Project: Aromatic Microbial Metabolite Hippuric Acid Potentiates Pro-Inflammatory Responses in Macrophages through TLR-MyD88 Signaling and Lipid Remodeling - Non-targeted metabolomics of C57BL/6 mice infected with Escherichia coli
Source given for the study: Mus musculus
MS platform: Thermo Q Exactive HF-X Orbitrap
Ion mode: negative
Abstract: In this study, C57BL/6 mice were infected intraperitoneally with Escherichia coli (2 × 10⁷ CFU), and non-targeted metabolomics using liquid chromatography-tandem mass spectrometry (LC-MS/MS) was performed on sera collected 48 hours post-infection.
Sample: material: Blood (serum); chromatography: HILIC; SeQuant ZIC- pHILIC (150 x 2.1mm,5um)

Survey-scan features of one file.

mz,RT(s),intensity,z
129.0920,5,3.5e6,-
73.0295,9,3.6e6,-
85.0295,9,9.4e5,-
163.1128,9,8.8e5,-
129.0921,11,3.7e6,-
171.1391,11,3.1e6,-
115.0400,12,9.6e5,-
163.1128,12,9.4e5,-
76.9700,12,5.8e5,-
75.0088,20,1.9e6,-
163.1128,20,9.2e5,-
203.1113,20,9.6e4,-
96.9697,22,6.3e5,-
174.9567,22,2.7e5,-
91.0231,22,1.4e5,-
129.0921,25,3.5e6,-
115.0400,26,9.6e5,-
85.0295,26,8.8e5,-
170.9969,27,8.0e5,-
93.0013,29,1.1e6,-
166.0510,31,2.1e5,-
76.9700,33,6.3e5,-
171.1390,34,2.9e6,-
75.0087,35,1.9e6,-
73.0295,43,3.5e6,-
84.0091,43,1.6e6,-
93.0013,43,1.1e6,-
163.1128,43,8.7e5,-
74.9907,43,3.3e5,-
115.0400,44,1.0e6,-
170.9969,50,9.0e5,-
84.0091,51,1.5e6,-
87.0452,52,5.1e6,-
89.0244,52,1.8e6,-
199.1704,52,1.3e6,-
93.0014,52,1.1e6,-
85.0295,52,9.6e5,-
87.0452,56,4.9e6,-
115.0401,56,9.9e5,-
163.1129,56,8.1e5,-
112.9856,59,3.5e6,-
171.1391,59,3.2e6,-
85.0295,59,8.7e5,-
96.9600,59,1.6e5,-
411.0900,60,1.2e5,-
75.0087,62,2.0e6,-
170.9968,62,8.4e5,-
87.0451,63,5.2e6,-
96.9697,63,6.6e5,-
129.0920,64,3.5e6,-
171.1390,66,3.0e6,-
115.0400,66,9.7e5,-
302.9281,66,9.8e4,-
87.0451,68,4.8e6,-
112.9856,69,3.6e6,-
129.0920,69,3.4e6,-
171.1390,69,3.1e6,-
84.0091,69,1.5e6,-
172.9579,69,1.2e6,-
94.9826,69,9.3e4,-
332.1740,72,1.2e5,-
473.2829,73,5.1e5,1
489.2779,73,2.8e5,1
268.2410,73,9.4e4,-
339.1999,75,1.7e6,1
293.1797,75,4.9e5,1
309.1745,75,2.5e5,-
353.2005,75,1.3e5,-
349.2419,75,1.3e5,-
226.1938,75,1.1e5,-
321.2106,75,1.0e5,-
325.1843,76,5.3e6,1
311.1688,76,4.0e6,1
112.9855,76,3.5e6,-
513.2755,76,2.3e6,1
341.2697,76,1.5e6,1
297.1529,76,1.4e6,1
279.1636,76,3.5e5,-
371.2804,76,2.8e5,1
367.3582,76,2.2e5,-
323.1898,76,1.6e5,-
307.1951,76,1.5e5,-
367.2161,76,1.4e5,-
409.4053,76,1.4e5,-
465.4315,76,1.3e5,-
315.1369,76,1.2e5,-
417.2107,76,1.1e5,-
453.3951,76,9.6e4,-
333.2565,77,9.8e5,1
311.2957,77,5.9e5,1
297.2799,77,4.2e5,1
313.2385,77,3.9e5,1
339.3268,77,3.1e5,1
353.3427,77,2.7e5,-
381.3741,77,2.1e5,-
205.1704,77,1.8e5,-
339.2905,77,1.7e5,-
381.3375,77,1.7e5,-
279.1274,77,1.6e5,-
383.3169,77,1.6e5,-
425.3640,77,1.2e5,-
439.1132,77,1.1e5,-
307.1586,77,1.1e5,-
247.2173,77,1.0e5,-
269.2487,78,1.6e6,1
297.2435,78,1.3e6,1
447.1347,78,8.6e5,1
76.9700,78,6.7e5,-
70.8169,78,3.8e5,-
70.8176,78,3.2e5,-
369.3011,78,2.6e5,-
397.3326,78,2.1e5,-
281.1429,78,1.9e5,-
253.2175,78,1.6e5,-
184.1469,78,1.6e5,-
411.3481,78,1.6e5,-
395.3895,78,1.5e5,-
353.2698,78,1.4e5,-
353.3062,78,1.3e5,-
277.1446,78,1.3e5,-
355.2492,78,1.3e5,-
411.3116,78,1.0e5,-
339.2541,78,1.0e5,-
439.3794,78,9.8e4,-
87.0451,79,5.2e6,-
241.2174,79,2.0e6,1
93.0013,79,1.2e6,-
269.2124,79,7.5e5,1
277.1810,79,5.5e5,-
251.0960,79,2.0e5,-
583.3607,79,2.0e5,1
311.2230,79,1.8e5,-
414.2136,79,1.5e5,-
197.1547,79,1.4e5,-
355.2854,79,1.4e5,-
191.1547,79,1.3e5,-
315.2541,79,1.2e5,-
327.2178,79,1.1e5,-
311.2593,79,1.1e5,-
367.2854,79,1.1e5,-
271.1917,79,1.1e5,-
239.2018,79,1.0e5,-
325.2748,79,9.9e4,-
125.9000,79,9.8e4,-
198.1625,79,9.7e4,-
249.0781,79,9.5e4,-
199.1704,80,2.6e6,-
248.0802,80,1.0e6,2
213.1861,80,7.2e5,1
299.2592,80,4.2e5,1
255.1970,80,3.6e5,-
341.2332,80,1.4e5,-
341.1965,80,1.2e5,-
267.2331,80,1.2e5,-
325.2021,80,1.1e5,-
323.1501,80,1.1e5,-
325.2383,80,1.0e5,-
399.2753,80,9.6e4,-
383.2804,80,9.6e4,-
327.1450,80,9.3e4,-
219.1755,81,5.2e6,-
87.0451,81,4.9e6,-
166.0513,81,3.7e5,-
283.1917,81,2.2e5,-
241.1810,81,1.9e5,-
293.1755,81,1.7e5,-
241.0722,81,1.6e5,-
329.2336,81,1.2e5,-
170.1312,81,1.2e5,-
229.1446,81,1.1e5,-
347.2103,83,2.3e6,2
185.1547,83,9.6e5,-
77.2715,83,7.8e5,-
711.4242,83,5.0e5,1
77.2722,83,5.0e5,-
77.3830,83,3.1e5,-
253.1447,83,2.7e5,-
271.2280,83,2.5e5,-
697.2925,83,2.4e5,-
173.8588,83,2.4e5,-
489.2612,83,2.1e5,-
77.3837,83,2.0e5,-
209.1547,83,1.9e5,-
227.1654,83,1.8e5,-
173.8611,83,1.8e5,-
417.2398,83,1.5e5,-
693.4131,83,1.5e5,-
243.1603,83,1.3e5,-
221.1547,83,1.3e5,-
694.4182,83,1.2e5,-
174.1096,83,9.7e4,-
171.1390,84,3.4e6,-
717.4110,84,6.5e5,1
313.0786,84,3.4e5,-
327.2542,84,1.7e5,-
373.0454,84,1.7e5,-
906.5176,84,1.6e5,-
371.0660,84,1.4e5,-
731.4057,84,1.4e5,-
299.1864,84,1.3e5,-
